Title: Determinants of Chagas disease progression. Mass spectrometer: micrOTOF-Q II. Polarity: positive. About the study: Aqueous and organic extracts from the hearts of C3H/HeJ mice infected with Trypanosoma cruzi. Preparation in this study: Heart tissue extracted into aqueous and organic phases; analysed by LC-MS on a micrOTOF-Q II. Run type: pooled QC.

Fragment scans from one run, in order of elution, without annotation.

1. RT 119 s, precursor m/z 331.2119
	mz 331.2086 intensity 1000
	mz 329.1952 intensity 226
	mz 116.9859 intensity 15
	mz 177.1138 intensity 15

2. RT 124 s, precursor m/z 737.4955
	mz 120.0824 intensity 1000
	mz 129.1055 intensity 692
	mz 159.0904 intensity 424
	mz 282.1354 intensity 205
	mz 110.0749 intensity 192
	mz 143.1214 intensity 183
	mz 102.0588 intensity 177
	mz 586.3216 intensity 165
	mz 183.1174 intensity 160
	mz 229.0815 intensity 155

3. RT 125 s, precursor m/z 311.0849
	mz 156.0807 intensity 1000
	mz 108.0472 intensity 580
	mz 92.0523 intensity 365
	mz 311.0843 intensity 258
	mz 245.1061 intensity 206
	mz 154.0648 intensity 162
	mz 156.0142 intensity 160
	mz 173.0615 intensity 135
	mz 218.0260 intensity 114
	mz 141.0559 intensity 95

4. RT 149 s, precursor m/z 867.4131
	mz 129.1040 intensity 1000
	mz 120.0834 intensity 911
	mz 110.0741 intensity 433
	mz 159.0952 intensity 377
	mz 300.1221 intensity 340
	mz 229.0879 intensity 256
	mz 231.1122 intensity 220
	mz 263.1082 intensity 200
	mz 258.1468 intensity 196
	mz 298.1553 intensity 183

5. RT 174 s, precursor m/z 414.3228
	mz 414.3188 intensity 1000
	mz 119.0848 intensity 145
	mz 144.1042 intensity 107
	mz 85.0411 intensity 57
	mz 95.0879 intensity 40

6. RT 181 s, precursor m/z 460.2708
	mz 119.0877 intensity 1000
	mz 135.0843 intensity 599
	mz 107.0885 intensity 275
	mz 120.0920 intensity 170
	mz 281.1400 intensity 127
	mz 108.0936 intensity 109
	mz 413.2500 intensity 81
	mz 177.0885 intensity 72
	mz 136.0866 intensity 71
	mz 133.0664 intensity 67

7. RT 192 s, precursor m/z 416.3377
	mz 416.3377 intensity 1000
	mz 119.0881 intensity 341
	mz 107.0875 intensity 119
	mz 133.0694 intensity 85
	mz 120.0901 intensity 67
	mz 103.0523 intensity 66
	mz 339.2548 intensity 65
	mz 237.2258 intensity 60
	mz 144.1041 intensity 57
	mz 204.1334 intensity 57

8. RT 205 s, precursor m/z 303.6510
	mz 240.1000 intensity 1000
	mz 104.1076 intensity 974
	mz 125.0015 intensity 928
	mz 136.9352 intensity 536
	mz 184.0771 intensity 516
	mz 112.9981 intensity 484
	mz 208.0048 intensity 458
	mz 198.9668 intensity 431
	mz 212.2327 intensity 405
	mz 91.0577 intensity 366

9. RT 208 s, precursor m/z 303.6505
	mz 240.1015 intensity 1000
	mz 184.0735 intensity 946
	mz 265.1048 intensity 484
	mz 125.0062 intensity 416
	mz 266.1045 intensity 407
	mz 104.1086 intensity 389
	mz 112.9961 intensity 294
	mz 130.9993 intensity 267
	mz 91.0589 intensity 253
	mz 166.0597 intensity 244

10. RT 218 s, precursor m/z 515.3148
	mz 459.2473 intensity 1000
	mz 515.3152 intensity 221
	mz 104.1095 intensity 211
	mz 313.2760 intensity 208
	mz 478.3276 intensity 193
	mz 485.7787 intensity 158
	mz 460.2481 intensity 92
	mz 486.2779 intensity 85
	mz 184.0759 intensity 56
	mz 479.3314 intensity 49

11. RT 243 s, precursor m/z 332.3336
	mz 332.3319 intensity 1000
	mz 240.2689 intensity 688
	mz 91.0570 intensity 359
	mz 241.2732 intensity 130
	mz 161.0945 intensity 41
	mz 126.9807 intensity 36
	mz 276.1481 intensity 32
	mz 234.1320 intensity 31
	mz 239.0068 intensity 30
	mz 134.9638 intensity 23

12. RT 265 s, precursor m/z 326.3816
	mz 326.3813 intensity 1000
	mz 186.2243 intensity 120
	mz 187.2295 intensity 15
	mz 184.2062 intensity 8

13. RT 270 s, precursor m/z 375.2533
	mz 375.2513 intensity 1000
	mz 373.2179 intensity 119
	mz 191.0663 intensity 65
	mz 249.1016 intensity 42

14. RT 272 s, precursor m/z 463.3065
	mz 463.3008 intensity 1000
	mz 294.3182 intensity 144
	mz 312.3259 intensity 56
	mz 337.1592 intensity 38
	mz 156.0786 intensity 32
	mz 461.2679 intensity 25
	mz 343.2295 intensity 24
	mz 360.1850 intensity 24
	mz 345.1942 intensity 23
	mz 392.2916 intensity 21

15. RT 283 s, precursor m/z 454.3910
	mz 454.3862 intensity 1000
	mz 395.3120 intensity 163
	mz 452.2816 intensity 109
	mz 293.2727 intensity 74
	mz 452.3758 intensity 62
	mz 396.3129 intensity 50
	mz 215.0026 intensity 49
	mz 297.2181 intensity 48
	mz 275.2740 intensity 46
	mz 311.2130 intensity 41

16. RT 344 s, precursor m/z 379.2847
	mz 379.2798 intensity 1000
	mz 157.0190 intensity 151
	mz 337.2054 intensity 104
	mz 339.2160 intensity 83
	mz 239.1235 intensity 72
	mz 268.1076 intensity 68
	mz 376.3134 intensity 58
	mz 189.0154 intensity 54
	mz 169.0349 intensity 52
	mz 281.0850 intensity 52

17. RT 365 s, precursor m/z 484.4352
	mz 484.4331 intensity 1000
	mz 425.3603 intensity 240
	mz 313.0798 intensity 54
	mz 313.2802 intensity 43
	mz 481.2894 intensity 43
	mz 341.3099 intensity 42
	mz 427.3607 intensity 38

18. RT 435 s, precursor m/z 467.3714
	mz 467.3653 intensity 1000
	mz 465.2542 intensity 119
	mz 237.1314 intensity 37

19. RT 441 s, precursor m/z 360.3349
	mz 268.3021 intensity 1000
	mz 91.0564 intensity 183
	mz 269.3097 intensity 73
	mz 313.1964 intensity 64

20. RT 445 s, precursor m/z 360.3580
	mz 360.3628 intensity 1000
	mz 268.3011 intensity 788
	mz 91.0571 intensity 91
	mz 312.3247 intensity 82
	mz 269.3016 intensity 65
	mz 313.2001 intensity 56

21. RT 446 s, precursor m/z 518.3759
	mz 361.1926 intensity 1000
	mz 417.2551 intensity 433
	mz 362.2002 intensity 233
	mz 305.1334 intensity 208
	mz 473.3147 intensity 193
	mz 418.2558 intensity 153
	mz 249.0699 intensity 59
	mz 474.3232 intensity 59
	mz 363.1956 intensity 38
	mz 306.1364 intensity 32

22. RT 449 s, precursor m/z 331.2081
	mz 331.2098 intensity 1000
	mz 240.2715 intensity 294
	mz 91.0550 intensity 86
	mz 241.2701 intensity 80
	mz 273.1653 intensity 49
	mz 329.2096 intensity 48
	mz 184.2080 intensity 39
	mz 285.1731 intensity 39
	mz 163.9803 intensity 38

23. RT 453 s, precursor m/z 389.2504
	mz 389.2501 intensity 1000
	mz 387.2344 intensity 121
	mz 332.2243 intensity 31
	mz 333.2126 intensity 26
	mz 287.1533 intensity 20
	mz 273.1647 intensity 18

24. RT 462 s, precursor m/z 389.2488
	mz 389.2479 intensity 1000
	mz 387.2303 intensity 155
	mz 287.1494 intensity 18

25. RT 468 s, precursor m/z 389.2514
	mz 389.2481 intensity 1000
	mz 387.2302 intensity 152
	mz 287.1416 intensity 21
	mz 271.1507 intensity 20
	mz 331.2316 intensity 17
	mz 169.0927 intensity 15
	mz 317.1728 intensity 14

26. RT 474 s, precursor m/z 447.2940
	mz 447.2914 intensity 1000
	mz 445.2610 intensity 59
	mz 345.2016 intensity 17
	mz 357.1838 intensity 16
	mz 375.2361 intensity 15
	mz 258.0559 intensity 14
	mz 139.0816 intensity 10
	mz 400.2385 intensity 10
	mz 399.2353 intensity 10

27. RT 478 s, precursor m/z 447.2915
	mz 445.3385 intensity 1000
	mz 345.2657 intensity 398
	mz 390.2903 intensity 255

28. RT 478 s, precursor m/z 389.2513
	mz 387.2963 intensity 1000
	mz 287.1581 intensity 196

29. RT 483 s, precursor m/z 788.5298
	mz 648.0328 intensity 1000
	mz 184.2277 intensity 637
	mz 649.0366 intensity 511
	mz 650.0396 intensity 150
	mz 125.1051 intensity 64
	mz 185.2305 intensity 45

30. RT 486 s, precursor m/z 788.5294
	mz 648.1404 intensity 1000
	mz 649.1439 intensity 514
	mz 650.1481 intensity 139
	mz 385.6525 intensity 91
	mz 125.1221 intensity 36

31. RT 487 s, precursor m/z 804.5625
	mz 125.1246 intensity 1000
	mz 802.3298 intensity 994
	mz 801.8290 intensity 901
	mz 801.3228 intensity 820
	mz 802.8316 intensity 326
	mz 620.0745 intensity 231
	mz 778.8055 intensity 134
	mz 744.2015 intensity 109
	mz 561.9180 intensity 107
	mz 778.3207 intensity 101

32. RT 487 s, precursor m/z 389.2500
	mz 387.6129 intensity 1000
	mz 287.4256 intensity 153

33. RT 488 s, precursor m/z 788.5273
	mz 647.8223 intensity 1000
	mz 648.8259 intensity 580
	mz 184.1662 intensity 354
	mz 649.8254 intensity 124
	mz 119.1458 intensity 105
	mz 131.1535 intensity 102
	mz 385.4621 intensity 94
	mz 95.1339 intensity 87
	mz 105.1242 intensity 83
	mz 93.1182 intensity 59

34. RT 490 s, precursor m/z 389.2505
	mz 387.4151 intensity 1000
	mz 285.3207 intensity 469
	mz 341.3579 intensity 469

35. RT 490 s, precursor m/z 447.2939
	mz 445.4919 intensity 1000
	mz 345.3601 intensity 288
	mz 403.4163 intensity 130

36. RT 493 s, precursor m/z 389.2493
	mz 387.4238 intensity 1000
	mz 317.3520 intensity 245
	mz 315.3279 intensity 216
	mz 331.3793 intensity 208
	mz 225.2219 intensity 154
	mz 287.2961 intensity 145
	mz 289.2651 intensity 125

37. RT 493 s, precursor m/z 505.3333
	mz 503.5499 intensity 1000
	mz 403.4265 intensity 362
	mz 404.4416 intensity 177
	mz 331.3643 intensity 147
	mz 407.4124 intensity 135
	mz 427.0512 intensity 95
	mz 457.5057 intensity 90
	mz 502.6048 intensity 87
	mz 163.0882 intensity 82

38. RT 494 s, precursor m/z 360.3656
	mz 268.5667 intensity 1000
	mz 269.5672 intensity 240
	mz 91.1464 intensity 233
	mz 313.5099 intensity 75
	mz 357.5572 intensity 49
	mz 314.5120 intensity 48
	mz 119.2080 intensity 46
	mz 303.5524 intensity 41
	mz 255.4092 intensity 34

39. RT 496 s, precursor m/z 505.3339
	mz 503.7989 intensity 1000
	mz 415.6724 intensity 108
	mz 392.2052 intensity 103
	mz 503.3675 intensity 78
	mz 411.6726 intensity 62

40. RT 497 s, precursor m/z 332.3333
	mz 240.5078 intensity 1000
	mz 91.1454 intensity 263
	mz 329.5121 intensity 59
	mz 241.5215 intensity 51
	mz 276.4106 intensity 41
	mz 330.5180 intensity 39
	mz 118.2428 intensity 37
	mz 261.3868 intensity 32

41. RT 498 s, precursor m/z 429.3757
	mz 165.2531 intensity 1000
	mz 149.2455 intensity 646
	mz 205.3299 intensity 399
	mz 219.3577 intensity 386
	mz 191.2975 intensity 312
	mz 179.2817 intensity 305
	mz 275.4677 intensity 299
	mz 163.2777 intensity 250
	mz 261.4427 intensity 240
	mz 371.5983 intensity 227

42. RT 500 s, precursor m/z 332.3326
	mz 240.5072 intensity 1000
	mz 91.1441 intensity 650
	mz 241.5080 intensity 293
	mz 329.5111 intensity 158
	mz 330.5208 intensity 149
	mz 242.5024 intensity 129

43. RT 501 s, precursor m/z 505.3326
	mz 503.7987 intensity 1000
	mz 457.7194 intensity 164
	mz 469.8383 intensity 145
	mz 502.8212 intensity 107
	mz 502.9163 intensity 101

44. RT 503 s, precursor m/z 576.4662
	mz 105.1042 intensity 1000
	mz 531.9170 intensity 59
	mz 107.1027 intensity 44
	mz 106.1073 intensity 39
	mz 532.9187 intensity 39
	mz 529.8364 intensity 37

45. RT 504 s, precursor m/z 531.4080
	mz 105.1043 intensity 1000
	mz 487.7917 intensity 705
	mz 488.7956 intensity 328
	mz 431.7654 intensity 130
	mz 529.8412 intensity 114
	mz 528.8878 intensity 101

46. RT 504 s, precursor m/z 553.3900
	mz 551.1580 intensity 1000
	mz 551.8609 intensity 429
	mz 550.8868 intensity 241
	mz 409.0230 intensity 82

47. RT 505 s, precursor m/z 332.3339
	mz 240.5022 intensity 1000
	mz 91.1433 intensity 183
	mz 241.5143 intensity 183
	mz 329.5196 intensity 110

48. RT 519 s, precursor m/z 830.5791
	mz 184.2210 intensity 1000
	mz 645.9938 intensity 271
	mz 125.0994 intensity 114
	mz 647.0026 intensity 111
	mz 147.0988 intensity 79
	mz 624.9922 intensity 63
	mz 185.2243 intensity 58
	mz 623.9948 intensity 58
	mz 647.9980 intensity 45
	mz 770.0934 intensity 34

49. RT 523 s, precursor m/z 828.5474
	mz 184.2126 intensity 1000
	mz 645.9688 intensity 798
	mz 623.9717 intensity 278
	mz 646.9725 intensity 248
	mz 147.0962 intensity 212
	mz 770.0513 intensity 159
	mz 125.0973 intensity 115
	mz 624.9722 intensity 109
	mz 513.6064 intensity 107
	mz 185.2162 intensity 84

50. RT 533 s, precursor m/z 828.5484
	mz 184.1729 intensity 1000
	mz 645.8270 intensity 833
	mz 646.8289 intensity 360
	mz 147.0610 intensity 276
	mz 623.8353 intensity 257
	mz 624.8311 intensity 218
	mz 125.0654 intensity 183
	mz 769.8859 intensity 174
	mz 647.8231 intensity 122
	mz 770.8997 intensity 106

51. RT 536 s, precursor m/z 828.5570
	mz 184.1676 intensity 1000
	mz 645.8054 intensity 673
	mz 646.8051 intensity 325
	mz 147.0577 intensity 222
	mz 125.0628 intensity 157
	mz 623.8044 intensity 131
	mz 647.8066 intensity 113
	mz 769.8506 intensity 111
	mz 624.8090 intensity 98
	mz 770.8566 intensity 73

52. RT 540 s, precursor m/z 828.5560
	mz 184.1596 intensity 1000
	mz 645.7809 intensity 849
	mz 646.7872 intensity 527
	mz 623.7909 intensity 209
	mz 769.8293 intensity 182
	mz 147.0512 intensity 164
	mz 125.0587 intensity 133
	mz 624.7933 intensity 127
	mz 647.7807 intensity 115
	mz 513.4699 intensity 113

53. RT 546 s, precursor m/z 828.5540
	mz 184.1464 intensity 1000
	mz 645.7322 intensity 798
	mz 646.7363 intensity 341
	mz 623.7434 intensity 190
	mz 125.0510 intensity 168
	mz 147.0424 intensity 165
	mz 769.7676 intensity 149
	mz 624.7451 intensity 126
	mz 647.7335 intensity 118
	mz 513.4355 intensity 63

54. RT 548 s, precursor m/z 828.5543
	mz 184.1401 intensity 1000
	mz 645.7075 intensity 673
	mz 646.7119 intensity 276
	mz 623.7214 intensity 195
	mz 125.0455 intensity 158
	mz 147.0383 intensity 147
	mz 769.7438 intensity 131
	mz 647.7181 intensity 106
	mz 770.7377 intensity 84
	mz 624.7219 intensity 63

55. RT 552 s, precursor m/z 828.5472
	mz 184.1332 intensity 1000
	mz 645.6866 intensity 554
	mz 646.6865 intensity 339
	mz 623.6959 intensity 171
	mz 147.0303 intensity 132
	mz 769.7094 intensity 126
	mz 125.0408 intensity 111
	mz 647.6960 intensity 108
	mz 624.7141 intensity 50
	mz 770.7243 intensity 41

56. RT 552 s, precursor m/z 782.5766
	mz 184.1334 intensity 1000
	mz 125.0399 intensity 270
	mz 779.7424 intensity 96
	mz 185.1315 intensity 35

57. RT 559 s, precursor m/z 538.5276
	mz 264.3333 intensity 1000
	mz 282.3465 intensity 107

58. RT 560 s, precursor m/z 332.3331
	mz 91.0736 intensity 1000
	mz 92.0704 intensity 983

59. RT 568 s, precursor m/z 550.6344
	mz 547.4093 intensity 1000
	mz 548.4253 intensity 611

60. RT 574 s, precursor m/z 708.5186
	mz 551.3612 intensity 1000
	mz 495.2955 intensity 917
	mz 184.0878 intensity 649
	mz 607.4251 intensity 410
	mz 552.3653 intensity 368
	mz 496.2912 intensity 293
	mz 439.2251 intensity 278
	mz 663.4810 intensity 192
	mz 608.4262 intensity 148
	mz 440.2339 intensity 140

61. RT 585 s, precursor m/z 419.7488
	mz 184.0744 intensity 1000
	mz 367.1922 intensity 748
	mz 163.0157 intensity 652
	mz 125.0009 intensity 594
	mz 358.1697 intensity 513
	mz 359.1649 intensity 369
	mz 327.2112 intensity 290
	mz 211.0298 intensity 273
	mz 174.9908 intensity 262
	mz 256.0228 intensity 262

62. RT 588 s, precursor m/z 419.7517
	mz 367.1974 intensity 1000
	mz 184.0742 intensity 366
	mz 359.1667 intensity 336
	mz 368.1996 intensity 252
	mz 369.2118 intensity 239
	mz 163.0181 intensity 225
	mz 125.0035 intensity 217
	mz 166.0600 intensity 162
	mz 385.2043 intensity 162
	mz 223.0312 intensity 157

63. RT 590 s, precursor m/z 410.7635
	mz 343.1956 intensity 1000
	mz 361.2043 intensity 299
	mz 344.1997 intensity 196
	mz 371.2682 intensity 170
	mz 362.2478 intensity 100
	mz 163.0199 intensity 69
	mz 380.2656 intensity 61
	mz 331.2120 intensity 60
	mz 264.2707 intensity 59
	mz 125.0028 intensity 54

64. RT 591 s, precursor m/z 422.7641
	mz 367.1953 intensity 1000
	mz 343.1963 intensity 262
	mz 369.2119 intensity 253
	mz 368.1983 intensity 222
	mz 163.0187 intensity 152
	mz 419.2564 intensity 116
	mz 184.0766 intensity 103
	mz 125.0023 intensity 95
	mz 370.2080 intensity 91
	mz 327.2178 intensity 91

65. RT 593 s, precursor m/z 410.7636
	mz 343.1953 intensity 1000
	mz 361.2045 intensity 285
	mz 344.1980 intensity 268
	mz 362.2495 intensity 197
	mz 371.2671 intensity 110
	mz 371.7656 intensity 56
	mz 184.0765 intensity 52
	mz 337.2066 intensity 51
	mz 331.2134 intensity 49
	mz 362.7554 intensity 48

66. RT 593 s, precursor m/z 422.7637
	mz 367.1935 intensity 1000
	mz 369.2106 intensity 235
	mz 368.1988 intensity 228
	mz 343.1969 intensity 213
	mz 419.2577 intensity 151
	mz 163.0153 intensity 130
	mz 327.2210 intensity 86
	mz 184.0742 intensity 85
	mz 125.0040 intensity 82
	mz 331.2141 intensity 76

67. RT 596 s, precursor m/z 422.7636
	mz 367.1945 intensity 1000
	mz 368.1989 intensity 231
	mz 343.1960 intensity 212
	mz 369.2106 intensity 207
	mz 163.0193 intensity 131
	mz 419.2578 intensity 113
	mz 327.2208 intensity 104
	mz 361.2014 intensity 70
	mz 184.0751 intensity 64
	mz 124.9995 intensity 58

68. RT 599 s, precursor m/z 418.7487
	mz 367.1958 intensity 1000
	mz 163.0183 intensity 512
	mz 359.1691 intensity 387
	mz 125.0029 intensity 301
	mz 360.1719 intensity 297
	mz 417.2354 intensity 250
	mz 368.1936 intensity 242
	mz 371.2423 intensity 238
	mz 187.0134 intensity 223
	mz 357.1718 intensity 195

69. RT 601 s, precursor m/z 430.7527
	mz 419.2604 intensity 1000
	mz 420.2461 intensity 733
	mz 163.0173 intensity 644
	mz 347.1978 intensity 505
	mz 239.2362 intensity 495
	mz 382.1711 intensity 475
	mz 241.0585 intensity 456
	mz 231.0555 intensity 396
	mz 236.8725 intensity 386
	mz 367.1983 intensity 376
